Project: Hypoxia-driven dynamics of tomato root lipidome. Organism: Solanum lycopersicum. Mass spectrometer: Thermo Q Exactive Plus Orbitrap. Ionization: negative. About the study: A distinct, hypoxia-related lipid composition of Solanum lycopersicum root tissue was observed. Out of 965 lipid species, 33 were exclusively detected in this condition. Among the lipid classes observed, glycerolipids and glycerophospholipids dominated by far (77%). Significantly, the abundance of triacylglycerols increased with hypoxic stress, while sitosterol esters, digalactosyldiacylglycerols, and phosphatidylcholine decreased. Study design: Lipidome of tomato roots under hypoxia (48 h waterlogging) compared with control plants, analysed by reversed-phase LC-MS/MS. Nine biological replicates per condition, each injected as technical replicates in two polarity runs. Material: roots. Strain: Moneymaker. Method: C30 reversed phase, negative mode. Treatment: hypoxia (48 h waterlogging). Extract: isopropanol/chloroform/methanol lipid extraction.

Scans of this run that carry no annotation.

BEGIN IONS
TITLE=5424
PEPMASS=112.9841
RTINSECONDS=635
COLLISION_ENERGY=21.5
68.9942 100
112.9841 10
END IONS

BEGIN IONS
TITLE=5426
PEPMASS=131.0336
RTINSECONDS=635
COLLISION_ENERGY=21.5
85.0644 27
87.0437 70
96.8983 22
113.9246 100
128.1348 25
131.0333 54
END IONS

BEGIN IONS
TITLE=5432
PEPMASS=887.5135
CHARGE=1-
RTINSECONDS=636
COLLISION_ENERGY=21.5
68.9942 16
112.9842 100
END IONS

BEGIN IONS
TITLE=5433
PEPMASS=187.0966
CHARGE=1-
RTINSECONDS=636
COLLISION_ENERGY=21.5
97.1258 4
100.0712 4
100.9760 4
113.9242 4
125.0957 44
143.8978 10
158.8924 18
159.8926 17
160.0839 4
187.0967 100
END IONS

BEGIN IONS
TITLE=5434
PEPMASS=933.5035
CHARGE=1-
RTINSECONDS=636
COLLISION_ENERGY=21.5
100.9321 20
115.9193 56
158.9743 100
END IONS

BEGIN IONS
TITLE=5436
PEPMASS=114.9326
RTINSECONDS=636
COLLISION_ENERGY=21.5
68.9942 37
97.9295 11
99.9241 59
114.9327 100
END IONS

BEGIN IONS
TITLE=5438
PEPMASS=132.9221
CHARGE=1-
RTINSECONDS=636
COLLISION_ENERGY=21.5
100.9322 6
115.9193 100
132.9221 19
END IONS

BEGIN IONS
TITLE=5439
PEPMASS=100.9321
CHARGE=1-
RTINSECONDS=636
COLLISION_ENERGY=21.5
99.9243 32
100.9245 28
100.9321 100
101.0227 2
END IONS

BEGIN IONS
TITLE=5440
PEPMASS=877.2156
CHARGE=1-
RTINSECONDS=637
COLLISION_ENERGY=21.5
73.9877 5
74.9892 5
91.0205 100
165.0399 76
219.0124 10
223.0277 86
239.0591 82
297.0460 13
313.0784 13
642.5021 5
END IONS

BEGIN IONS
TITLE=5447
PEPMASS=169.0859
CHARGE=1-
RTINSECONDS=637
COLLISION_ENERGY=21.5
71.0488 7
112.9085 5
123.0794 6
125.0957 100
169.0861 28
END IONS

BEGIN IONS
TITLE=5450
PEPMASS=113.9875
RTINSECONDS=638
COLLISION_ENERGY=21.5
68.9942 100
69.9975 83
97.9296 11
113.9875 20
END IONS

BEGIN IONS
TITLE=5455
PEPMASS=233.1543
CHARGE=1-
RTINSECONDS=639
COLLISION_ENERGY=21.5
52.6386 1
55.6591 1
70.1884 13
70.1926 3
88.3492 2
112.5995 2
128.4761 1
145.7813 1
188.9411 2
233.1541 100
END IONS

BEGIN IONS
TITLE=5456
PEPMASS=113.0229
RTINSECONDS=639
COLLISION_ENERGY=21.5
68.9942 100
END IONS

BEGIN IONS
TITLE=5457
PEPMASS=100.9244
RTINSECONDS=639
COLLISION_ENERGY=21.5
99.9242 31
100.9031 1
100.9245 29
100.9321 100
END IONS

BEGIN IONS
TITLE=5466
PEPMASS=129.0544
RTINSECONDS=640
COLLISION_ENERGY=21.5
85.0279 100
99.9795 49
115.9212 62
END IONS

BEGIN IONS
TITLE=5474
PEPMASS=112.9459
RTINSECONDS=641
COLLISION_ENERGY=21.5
68.9942 100
END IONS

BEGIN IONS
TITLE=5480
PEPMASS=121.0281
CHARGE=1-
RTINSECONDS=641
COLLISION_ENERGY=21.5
57.2168 2
59.3084 1
60.2340 2
97.2678 5
108.7583 2
121.0281 100
END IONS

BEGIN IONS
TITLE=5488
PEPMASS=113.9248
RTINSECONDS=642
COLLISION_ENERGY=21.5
68.9942 100
69.9975 89
97.9296 8
113.9249 81
END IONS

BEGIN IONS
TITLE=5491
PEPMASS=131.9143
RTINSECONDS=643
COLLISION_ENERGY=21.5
97.2643 6
97.2698 4
99.9242 11
100.9321 7
115.9193 100
END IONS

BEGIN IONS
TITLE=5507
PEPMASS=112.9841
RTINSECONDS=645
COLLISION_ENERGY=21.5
68.9942 100
112.9842 10
END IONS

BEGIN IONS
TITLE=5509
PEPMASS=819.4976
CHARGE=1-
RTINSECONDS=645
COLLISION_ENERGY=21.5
91.0582 5
241.0117 7
241.2178 3
277.2172 37
279.2326 4
377.2097 5
439.2608 3
513.3173 3
539.2653 3
819.5027 100
END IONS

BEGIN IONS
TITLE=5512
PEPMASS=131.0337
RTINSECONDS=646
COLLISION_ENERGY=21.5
70.0632 50
70.0675 100
85.0644 18
85.9645 13
86.9468 15
87.0436 49
94.0618 13
99.9242 50
113.9249 69
131.0337 26
END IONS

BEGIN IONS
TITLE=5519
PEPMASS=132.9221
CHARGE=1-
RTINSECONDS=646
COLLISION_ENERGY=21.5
100.9320 4
115.9193 100
132.9222 19
END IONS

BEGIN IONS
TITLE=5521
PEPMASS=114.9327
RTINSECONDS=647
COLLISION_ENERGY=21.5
68.9943 41
97.9297 7
99.9242 60
114.9326 100
END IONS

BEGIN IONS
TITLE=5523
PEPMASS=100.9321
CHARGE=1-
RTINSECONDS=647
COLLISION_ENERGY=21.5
99.9243 44
100.0715 1
100.9245 40
100.9321 100
END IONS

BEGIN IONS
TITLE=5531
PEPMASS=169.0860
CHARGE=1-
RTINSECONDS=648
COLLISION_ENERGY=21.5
71.0485 6
123.0804 6
125.0598 7
125.0957 100
169.0860 32
END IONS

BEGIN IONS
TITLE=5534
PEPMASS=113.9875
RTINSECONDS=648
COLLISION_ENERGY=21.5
68.9942 100
69.0823 5
69.9976 97
97.9298 10
113.9873 19
END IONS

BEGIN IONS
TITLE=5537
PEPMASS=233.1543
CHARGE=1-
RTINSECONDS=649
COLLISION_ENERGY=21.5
53.1269 1
70.1879 13
70.1921 3
95.2947 1
123.7817 2
188.9428 2
202.1098 1
233.1543 100
END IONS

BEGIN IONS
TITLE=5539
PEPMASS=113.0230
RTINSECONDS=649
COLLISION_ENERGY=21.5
68.9942 100
END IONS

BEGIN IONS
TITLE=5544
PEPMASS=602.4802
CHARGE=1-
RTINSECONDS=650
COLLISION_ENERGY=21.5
140.9713 10
161.1382 9
225.0310 12
556.4681 100
END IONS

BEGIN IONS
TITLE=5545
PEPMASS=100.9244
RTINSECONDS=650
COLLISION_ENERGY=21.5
66.9758 4
100.9245 100
END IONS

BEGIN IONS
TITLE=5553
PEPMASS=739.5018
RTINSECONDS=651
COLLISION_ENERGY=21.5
219.0965 13
277.2168 59
278.2203 91
279.2302 100
280.2363 93
281.2390 63
282.2424 22
413.2091 12
693.4488 12
739.5017 98
END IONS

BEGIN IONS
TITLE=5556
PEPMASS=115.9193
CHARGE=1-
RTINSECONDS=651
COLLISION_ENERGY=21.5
69.0331 7
69.0373 2
99.9243 9
115.9193 100
END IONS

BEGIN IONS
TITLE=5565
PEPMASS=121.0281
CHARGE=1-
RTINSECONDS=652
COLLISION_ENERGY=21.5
56.3532 2
70.9284 9
121.0281 100
END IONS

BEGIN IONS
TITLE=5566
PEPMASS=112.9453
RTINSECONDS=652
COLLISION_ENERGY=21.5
68.9942 100
END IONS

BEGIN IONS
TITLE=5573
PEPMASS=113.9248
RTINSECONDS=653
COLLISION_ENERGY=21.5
56.9767 4
68.9942 91
69.9976 72
97.9299 9
111.0641 4
113.9248 100
END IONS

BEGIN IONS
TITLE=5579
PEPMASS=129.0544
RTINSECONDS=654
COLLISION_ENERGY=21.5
62.3156 23
62.3628 24
63.1610 23
68.1820 26
71.1937 100
71.1977 39
85.0279 54
90.4329 22
101.6848 23
110.4828 25
END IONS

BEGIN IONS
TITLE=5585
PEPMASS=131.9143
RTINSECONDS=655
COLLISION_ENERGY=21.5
97.2651 9
99.9242 12
100.9320 5
115.9193 100
END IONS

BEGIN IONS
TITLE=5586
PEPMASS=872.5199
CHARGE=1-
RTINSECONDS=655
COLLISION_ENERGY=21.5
100.9322 18
115.9193 38
158.9743 100
END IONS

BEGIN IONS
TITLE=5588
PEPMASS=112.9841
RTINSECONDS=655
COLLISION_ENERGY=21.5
68.9942 100
112.9842 9
END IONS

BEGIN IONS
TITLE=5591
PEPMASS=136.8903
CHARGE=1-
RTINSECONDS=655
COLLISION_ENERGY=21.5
93.0330 18
136.8905 100
END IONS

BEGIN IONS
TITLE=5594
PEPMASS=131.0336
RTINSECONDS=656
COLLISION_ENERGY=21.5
80.9955 19
85.0647 21
87.0436 67
99.9242 48
113.9248 100
131.0336 40
END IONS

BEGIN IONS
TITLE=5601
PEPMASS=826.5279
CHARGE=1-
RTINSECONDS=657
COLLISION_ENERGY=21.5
68.9942 12
112.9842 100
END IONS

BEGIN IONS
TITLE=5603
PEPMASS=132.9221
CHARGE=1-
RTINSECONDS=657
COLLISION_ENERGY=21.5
100.9322 5
115.9193 100
132.9222 22
END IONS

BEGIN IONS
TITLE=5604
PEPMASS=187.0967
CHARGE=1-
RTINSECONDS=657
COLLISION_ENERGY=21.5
70.8868 14
70.8910 7
97.9303 4
125.0957 35
142.8767 4
142.8969 4
143.8972 12
158.8917 10
159.8926 17
187.0967 100
END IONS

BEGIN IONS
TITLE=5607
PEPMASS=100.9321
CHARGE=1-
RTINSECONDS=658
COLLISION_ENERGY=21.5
52.9942 2
74.9566 2
83.8755 1
100.9321 100
END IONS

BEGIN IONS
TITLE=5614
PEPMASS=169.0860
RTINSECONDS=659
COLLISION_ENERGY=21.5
71.0487 8
81.0756 6
90.1163 6
125.0958 100
169.0865 32
END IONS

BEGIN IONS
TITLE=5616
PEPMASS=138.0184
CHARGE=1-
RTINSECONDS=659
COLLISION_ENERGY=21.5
54.1932 7
55.1122 6
57.8718 5
69.7303 5
70.7480 7
97.2635 13
97.2695 13
118.9888 6
120.8687 6
138.0184 100
END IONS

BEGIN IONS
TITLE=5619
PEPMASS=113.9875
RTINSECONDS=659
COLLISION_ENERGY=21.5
68.9942 100
69.9976 85
97.9299 14
113.9875 16
END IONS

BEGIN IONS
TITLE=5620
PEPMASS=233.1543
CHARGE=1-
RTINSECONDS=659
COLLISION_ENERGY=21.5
83.0487 2
94.1131 2
113.8522 2
185.9861 1
222.1566 1
233.1543 100
END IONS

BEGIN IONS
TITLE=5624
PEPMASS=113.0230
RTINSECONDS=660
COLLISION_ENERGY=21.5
68.9942 100
END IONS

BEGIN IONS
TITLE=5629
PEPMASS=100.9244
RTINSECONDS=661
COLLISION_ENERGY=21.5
91.0073 3
100.9245 100
END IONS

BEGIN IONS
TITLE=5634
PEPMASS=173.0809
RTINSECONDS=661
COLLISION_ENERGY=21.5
54.0272 7
59.0122 7
111.0801 51
116.9689 6
173.0810 100
END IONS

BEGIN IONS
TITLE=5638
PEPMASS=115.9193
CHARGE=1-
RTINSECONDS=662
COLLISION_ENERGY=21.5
99.9243 10
115.9193 100
END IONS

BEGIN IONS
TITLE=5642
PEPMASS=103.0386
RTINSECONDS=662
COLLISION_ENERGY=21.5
57.0331 100
74.9307 15
100.9241 26
103.0386 27
END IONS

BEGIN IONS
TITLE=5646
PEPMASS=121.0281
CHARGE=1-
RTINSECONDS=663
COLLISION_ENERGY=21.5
71.0707 2
84.1648 2
97.2636 4
97.2691 3
121.0281 100
END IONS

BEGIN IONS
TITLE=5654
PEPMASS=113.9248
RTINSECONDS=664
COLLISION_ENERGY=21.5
68.9942 51
69.9975 43
97.9297 9
113.9248 100
END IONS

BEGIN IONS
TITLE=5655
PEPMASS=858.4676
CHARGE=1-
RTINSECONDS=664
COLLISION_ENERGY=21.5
100.9320 24
115.9193 65
144.9222 100
END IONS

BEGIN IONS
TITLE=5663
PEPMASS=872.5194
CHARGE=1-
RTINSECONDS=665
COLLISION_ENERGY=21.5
100.9321 16
115.9193 42
158.9744 100
END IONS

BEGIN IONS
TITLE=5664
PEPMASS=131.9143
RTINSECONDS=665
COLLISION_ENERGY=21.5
99.9244 10
100.9323 7
115.9193 100
END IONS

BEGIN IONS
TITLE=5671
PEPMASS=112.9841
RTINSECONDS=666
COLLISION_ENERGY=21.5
68.9942 100
112.9842 10
END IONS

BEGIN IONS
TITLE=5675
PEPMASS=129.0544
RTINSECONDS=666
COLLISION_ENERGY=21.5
67.9913 57
71.0129 57
80.0970 58
85.0279 100
99.9237 61
END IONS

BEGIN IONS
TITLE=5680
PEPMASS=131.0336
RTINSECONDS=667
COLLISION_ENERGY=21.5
70.9769 13
78.1007 13
87.0435 52
99.9242 46
113.9247 100
124.8376 13
131.0339 17
END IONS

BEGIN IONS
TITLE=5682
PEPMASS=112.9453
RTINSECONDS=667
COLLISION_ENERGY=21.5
68.9942 100
END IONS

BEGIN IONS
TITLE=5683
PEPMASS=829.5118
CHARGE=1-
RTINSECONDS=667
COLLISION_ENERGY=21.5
112.9842 28
113.9876 3
114.9885 3
131.0874 3
214.0538 3
307.1677 3
484.8383 3
671.5391 3
710.2404 3
829.5135 100
END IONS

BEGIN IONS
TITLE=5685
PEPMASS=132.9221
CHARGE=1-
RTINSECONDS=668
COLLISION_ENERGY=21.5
100.9321 6
115.9193 100
116.9195 5
132.9221 20
END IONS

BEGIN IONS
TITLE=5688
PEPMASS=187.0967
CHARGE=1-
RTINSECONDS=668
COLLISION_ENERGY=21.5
70.8885 25
99.9233 4
113.9247 4
116.0948 5
125.0957 49
143.8976 9
158.8918 8
159.8924 9
177.0254 4
187.0968 100
END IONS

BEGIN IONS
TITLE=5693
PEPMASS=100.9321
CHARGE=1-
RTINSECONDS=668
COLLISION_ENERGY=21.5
70.6069 7
100.9321 100
END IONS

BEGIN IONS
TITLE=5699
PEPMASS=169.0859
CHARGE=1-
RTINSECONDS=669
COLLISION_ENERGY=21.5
83.0778 6
125.0594 7
125.0958 100
169.0860 42
END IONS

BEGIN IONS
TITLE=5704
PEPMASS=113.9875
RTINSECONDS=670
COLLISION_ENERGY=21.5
52.9682 5
68.9942 100
69.9976 99
97.9298 20
113.9877 19
END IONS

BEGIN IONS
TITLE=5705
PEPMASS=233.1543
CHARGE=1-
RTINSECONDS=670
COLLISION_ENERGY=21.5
83.0489 2
127.0002 1
138.8316 1
187.0228 2
188.9428 2
192.0282 1
201.9388 2
219.0340 3
233.1543 100
END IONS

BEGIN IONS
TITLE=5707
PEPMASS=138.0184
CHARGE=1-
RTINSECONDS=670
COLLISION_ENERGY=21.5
108.0207 7
115.1288 6
138.0184 100
END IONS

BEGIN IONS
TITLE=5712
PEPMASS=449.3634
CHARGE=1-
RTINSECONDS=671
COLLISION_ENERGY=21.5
50.0577 3
51.1615 3
52.5099 3
65.8086 3
71.1943 14
71.1978 5
81.0328 6
99.6203 3
449.3637 100
END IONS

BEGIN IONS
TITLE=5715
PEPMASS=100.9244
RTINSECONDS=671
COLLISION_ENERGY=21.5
69.0213 3
100.9245 100
END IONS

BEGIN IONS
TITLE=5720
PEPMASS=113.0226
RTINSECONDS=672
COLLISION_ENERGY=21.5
68.9942 100
END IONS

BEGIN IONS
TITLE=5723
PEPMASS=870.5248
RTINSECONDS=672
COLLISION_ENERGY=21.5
98.9376 17
113.9248 43
156.9799 100
END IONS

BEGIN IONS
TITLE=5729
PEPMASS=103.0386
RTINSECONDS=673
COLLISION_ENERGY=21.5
57.0330 100
71.0736 17
91.0261 16
100.0258 18
100.9243 26
103.0384 45
END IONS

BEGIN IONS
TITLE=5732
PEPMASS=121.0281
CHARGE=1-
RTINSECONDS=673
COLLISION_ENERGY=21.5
54.2859 2
62.9864 2
66.3719 2
71.1904 5
71.1944 7
76.9784 2
104.3896 2
115.4189 2
121.0281 100
END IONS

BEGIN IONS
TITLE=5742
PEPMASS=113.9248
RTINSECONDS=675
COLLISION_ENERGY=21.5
68.9942 45
69.9975 42
83.9987 3
97.9298 11
113.9248 100
END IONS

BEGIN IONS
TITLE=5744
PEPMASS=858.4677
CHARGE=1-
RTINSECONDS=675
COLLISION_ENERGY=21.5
100.9320 28
115.9192 63
144.9222 100
END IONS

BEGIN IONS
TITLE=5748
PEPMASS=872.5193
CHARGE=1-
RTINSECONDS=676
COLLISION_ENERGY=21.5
100.9321 16
115.9193 42
158.9743 100
END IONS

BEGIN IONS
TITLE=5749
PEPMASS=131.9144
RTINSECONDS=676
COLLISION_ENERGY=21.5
71.1940 7
99.9243 12
100.9320 8
115.9193 100
END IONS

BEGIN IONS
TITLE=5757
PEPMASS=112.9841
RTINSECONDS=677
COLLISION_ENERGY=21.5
68.9942 100
112.9841 10
END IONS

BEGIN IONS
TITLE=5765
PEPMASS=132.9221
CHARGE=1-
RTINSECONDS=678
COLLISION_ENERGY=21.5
100.9321 4
115.9193 100
132.9221 20
END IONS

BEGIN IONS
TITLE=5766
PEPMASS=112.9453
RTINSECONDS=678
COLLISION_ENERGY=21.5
68.9942 100
END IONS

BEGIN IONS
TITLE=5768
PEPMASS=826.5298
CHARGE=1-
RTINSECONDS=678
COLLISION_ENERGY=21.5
68.9942 12
112.9841 100
END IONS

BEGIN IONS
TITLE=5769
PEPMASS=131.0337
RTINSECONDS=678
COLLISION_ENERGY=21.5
85.0644 15
87.0435 37
99.9241 41
113.9248 100
131.0341 16
END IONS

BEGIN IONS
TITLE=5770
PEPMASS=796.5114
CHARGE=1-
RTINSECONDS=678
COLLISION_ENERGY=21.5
279.2326 100
404.4206 5
534.2784 7
764.4872 5
796.5125 57
END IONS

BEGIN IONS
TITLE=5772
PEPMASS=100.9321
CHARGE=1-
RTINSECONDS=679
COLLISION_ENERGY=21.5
51.0793 1
100.9321 100
END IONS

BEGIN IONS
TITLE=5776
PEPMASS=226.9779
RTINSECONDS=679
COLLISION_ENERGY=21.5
59.0601 4
61.9344 4
68.9941 8
112.9841 100
139.0703 5
203.2368 4
219.2717 14
END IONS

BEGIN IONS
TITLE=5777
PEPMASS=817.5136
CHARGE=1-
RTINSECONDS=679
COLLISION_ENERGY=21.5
82.0836 2
125.8708 2
541.7493 2
615.1087 2
669.9115 2
771.4576 3
817.5135 100
END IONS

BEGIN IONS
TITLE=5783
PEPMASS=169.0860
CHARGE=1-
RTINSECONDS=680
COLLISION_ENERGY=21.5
71.0487 11
95.1177 5
125.0594 8
125.0958 100
169.0862 34
END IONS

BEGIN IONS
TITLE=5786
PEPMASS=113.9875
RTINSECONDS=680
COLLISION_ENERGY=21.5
68.9942 100
69.9976 99
97.9296 16
113.9875 19
END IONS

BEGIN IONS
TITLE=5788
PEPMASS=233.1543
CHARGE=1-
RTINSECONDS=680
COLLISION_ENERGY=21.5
57.0611 1
93.9869 2
165.0617 1
188.9411 2
219.2692 3
233.1543 100
END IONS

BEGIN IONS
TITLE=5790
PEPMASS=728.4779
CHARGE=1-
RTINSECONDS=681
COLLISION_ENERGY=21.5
100.9321 19
115.9192 35
158.9743 100
269.2481 6
279.2326 9
682.5238 5
END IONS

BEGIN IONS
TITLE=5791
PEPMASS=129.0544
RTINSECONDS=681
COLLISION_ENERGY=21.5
65.9342 74
79.0014 76
85.0280 96
99.9247 100
END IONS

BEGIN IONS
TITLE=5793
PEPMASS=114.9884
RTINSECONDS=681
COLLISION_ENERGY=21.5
68.9942 34
97.9301 8
99.9243 100
END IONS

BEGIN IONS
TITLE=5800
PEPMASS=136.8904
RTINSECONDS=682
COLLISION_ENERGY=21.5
53.9325 5
93.0329 15
93.0441 10
136.8905 100
END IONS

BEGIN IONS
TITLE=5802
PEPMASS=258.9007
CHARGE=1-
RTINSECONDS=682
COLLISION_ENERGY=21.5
99.9245 4
200.8581 100
END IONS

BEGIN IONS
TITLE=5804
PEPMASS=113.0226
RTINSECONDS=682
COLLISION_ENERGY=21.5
68.9942 100
END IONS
